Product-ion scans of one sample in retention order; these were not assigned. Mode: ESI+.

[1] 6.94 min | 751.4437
146.9825|7
184.0742|12
219.1793|5
322.1349|4
385.1669|4
476.4746|4
489.2077|4
560.7661|4
606.5580|5
736.7008|4
743.0126|4
748.5944|7
749.4362|4
751.4425|100

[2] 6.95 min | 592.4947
133.1058|3
173.0649|3
200.9471|3
213.9456|3
221.1250|2
285.2146|2
298.3113|28
299.3140|6
321.2119|10
322.2077|3
384.2568|3
528.8902|3
551.2021|3
592.4954|100

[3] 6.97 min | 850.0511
184.0800|11
218.9296|9
350.6596|11
553.2495|12
651.5677|10
693.9928|12
782.5228|9
806.5085|9
807.9344|13
808.0071|100
808.9968|27
832.8620|9
846.5325|13
850.0506|46

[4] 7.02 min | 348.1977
127.0065|6
134.1055|4
164.1196|4
203.1465|10
211.0490|4
219.1420|5
219.1754|69
220.1768|16
263.1349|7
286.1259|4
317.1544|5
324.1893|5
335.1528|17
348.1966|100

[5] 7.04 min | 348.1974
193.0427|5
203.1055|7
203.1433|22
219.1744|74
220.1796|9
260.1774|7
281.1438|6
297.0987|4
299.1496|4
317.1194|5
317.1489|5
335.1180|6
335.1544|33
348.1957|100

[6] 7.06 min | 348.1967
175.1528|6
203.1479|19
205.0440|7
211.0536|8
219.1731|61
220.1778|15
263.1585|4
283.9867|5
287.9621|4
304.0436|5
308.9787|4
317.1430|5
335.1535|27
348.1975|100

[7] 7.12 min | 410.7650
80.0709|21
173.0306|18
184.0633|17
273.9810|18
291.9706|18
331.2089|23
339.2218|27
343.1992|76
344.1973|22
361.1978|69
401.3076|21
408.2660|19
408.7594|21
410.7603|100

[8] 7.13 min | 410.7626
184.0690|14
198.0506|13
218.0725|11
278.0924|11
283.1205|13
303.2111|11
324.9901|12
339.9745|10
343.1927|84
344.2012|25
361.2017|58
368.2033|25
408.2499|12
410.7650|100

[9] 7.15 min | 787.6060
125.0012|4
184.0742|100
185.0777|15
186.0775|4
603.5366|6
783.5743|21
784.5759|20
785.5797|4
787.6050|11

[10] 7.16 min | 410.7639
85.1020|7
86.0909|7
87.0950|7
163.0182|13
186.9874|7
245.0788|7
321.2043|6
331.2215|12
343.1948|75
344.1963|25
357.2400|9
361.2061|27
362.2053|9
410.7650|100

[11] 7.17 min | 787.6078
184.0742|100
185.0779|16
186.0788|4
603.5327|6
783.5729|15
784.5760|16
787.6075|9

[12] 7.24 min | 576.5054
184.0706|14
203.1449|17
219.1719|64
220.1804|41
298.2693|14
298.3086|100
299.3197|32
300.3102|15
305.2165|14
410.7640|19
411.2403|31
411.2816|23
517.1805|16
574.4853|25

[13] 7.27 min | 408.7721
112.0173|16
125.0028|16
183.0181|19
184.0742|39
313.2132|17
331.2095|21
343.1993|100
344.1985|33
345.2072|16
357.2379|16
360.1150|24
361.2054|64
367.1988|23
385.2022|19

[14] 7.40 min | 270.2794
95.0854|8
104.9127|5
136.0582|9
137.0411|11
172.0092|7
203.1766|6
212.8776|10
233.1536|7
251.1697|14
255.2337|7
270.2775|100

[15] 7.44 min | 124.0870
115.9679|9
124.0849|100

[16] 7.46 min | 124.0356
113.0294|100
114.0215|88
114.9030|50
116.9662|50

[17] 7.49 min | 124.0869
115.9680|21
124.0867|100

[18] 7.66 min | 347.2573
135.0647|9
135.9647|6
186.9863|5
215.1617|8
243.0979|9
247.2043|7
322.9122|11
324.9402|8
347.2563|100

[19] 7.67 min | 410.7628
86.0975|19
184.0769|14
321.2170|11
332.2253|12
339.2177|59
340.2229|21
343.1956|100
344.1946|36
357.1904|13
357.2349|35
361.2038|75
362.2107|14
408.2599|16
410.7650|88

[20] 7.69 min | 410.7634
119.0871|12
174.9720|12
184.0750|17
243.9630|12
255.1268|12
318.7667|14
339.2218|39
340.2303|19
343.1966|100
357.2282|14
361.2072|94
408.2599|16
409.2631|17
410.7620|28

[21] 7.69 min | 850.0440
184.0795|9
264.2756|6
340.0516|8
367.1990|8
421.2594|5
544.9988|6
668.8364|6
674.4854|6
675.9752|8
695.9922|9
808.0005|100
809.0018|15
847.5394|6
850.0347|16

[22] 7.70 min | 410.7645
86.0967|12
175.1444|12
183.0633|12
184.0782|41
195.0741|14
339.1497|16
339.2090|19
343.1975|100
343.2401|13
344.2035|36
361.1474|13
361.2090|37
399.3548|13
410.7656|43

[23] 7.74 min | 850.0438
184.0678|12
254.1437|7
256.9699|7
263.1254|8
283.9984|7
313.6864|7
663.8666|11
675.9921|20
783.5359|7
807.9253|13
808.0052|100
809.0250|12
815.2192|8
850.0468|32

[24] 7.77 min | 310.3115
83.0917|10
84.0800|7
98.1029|6
150.1408|7
183.1681|7
198.1975|6
210.9953|7
217.9491|6
245.9210|8
271.2638|6
276.2748|11
293.2845|11
294.2866|6
310.3147|100

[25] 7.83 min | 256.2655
109.0927|5
115.9627|10
121.1016|12
136.0624|5
162.9061|6
178.8430|7
213.0263|9
215.1364|5
227.1689|6
228.8789|7
236.7597|6
256.2631|100

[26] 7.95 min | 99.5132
88.0055|29
97.0078|100
97.0279|81

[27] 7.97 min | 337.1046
97.1027|7
173.9408|8
192.9156|6
213.0437|6
228.1246|9
254.8960|6
255.8877|6
310.8544|8
333.8595|5
334.2983|6
335.2204|13
337.1078|100

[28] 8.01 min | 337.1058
81.0727|8
142.1241|10
231.8819|7
232.1649|9
305.1157|10
309.2135|9
311.1312|6
314.1976|11
331.1823|10
331.8851|8
335.2159|15
337.1063|100

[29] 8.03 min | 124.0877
100.0313|41
124.0860|100

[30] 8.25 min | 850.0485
124.9834|6
184.0727|20
385.7667|6
396.7880|7
527.3417|6
563.9650|7
675.9781|16
807.8682|7
807.9271|10
808.0017|100
809.0037|18
814.5175|7
848.5009|11
850.0475|55

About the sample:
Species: Mus musculus
Mass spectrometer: maXis
Treatment: poly I:C, no Streptococcus
Material: brain
Dataset: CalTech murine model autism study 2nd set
